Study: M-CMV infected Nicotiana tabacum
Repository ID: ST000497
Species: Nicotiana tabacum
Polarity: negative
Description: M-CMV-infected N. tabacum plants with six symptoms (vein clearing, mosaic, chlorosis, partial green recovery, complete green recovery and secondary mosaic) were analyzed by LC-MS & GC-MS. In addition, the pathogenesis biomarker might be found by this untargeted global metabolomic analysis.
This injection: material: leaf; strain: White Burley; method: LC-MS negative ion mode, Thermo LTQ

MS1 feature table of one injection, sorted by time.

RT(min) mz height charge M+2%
0.95 234.2 1.2e3 - -
0.96 236.1 1.7e3 - -
0.98 280.5 8.2e2 - -
0.98 382.2 6.9e2 - -
0.98 244.1 9.1e2 - -
0.99 242.1 1.3e3 - -
0.99 296.9 1.2e3 - -
0.99 322.7 7.2e2 - -
1.00 82.5 7.1e2 - -
1.01 327.2 2.8e3 1 -
1.01 323.0 1.2e3 - -
1.03 197.0 3.8e3 - -
1.03 395.1 2.9e3 1 -
1.03 243.0 2.5e3 - -
1.03 319.8 7.1e2 - -
1.04 342.3 1.2e3 - -
1.06 694.7 7.6e2 - -
1.07 211.0 4.1e3 - -
1.07 302.9 2.9e3 - -
1.07 402.1 2.4e3 - -
1.07 212.1 2.2e3 - -
1.07 235.1 1.5e3 - -
1.07 401.1 1.4e3 - -
1.07 685.3 1.1e3 - -
1.07 257.2 9.6e2 - -
1.07 459.2 8.9e2 - -
1.07 338.2 8.8e2 - -
1.07 819.4 6.7e2 1 -
1.07 98.2 4.7e3 - -
1.07 210.0 4.2e3 - -
1.07 359.1 3.4e3 1 15
1.07 493.3 3.0e3 - -
1.07 345.1 2.8e3 - -
1.07 344.1 2.6e3 - -
1.07 477.3 2.0e3 1 -
1.07 417.0 1.9e3 1 -
1.07 358.3 8.8e2 - -
1.07 404.0 8.2e2 - -
1.07 291.0 7.6e2 - -
1.07 325.1 7.4e2 - -
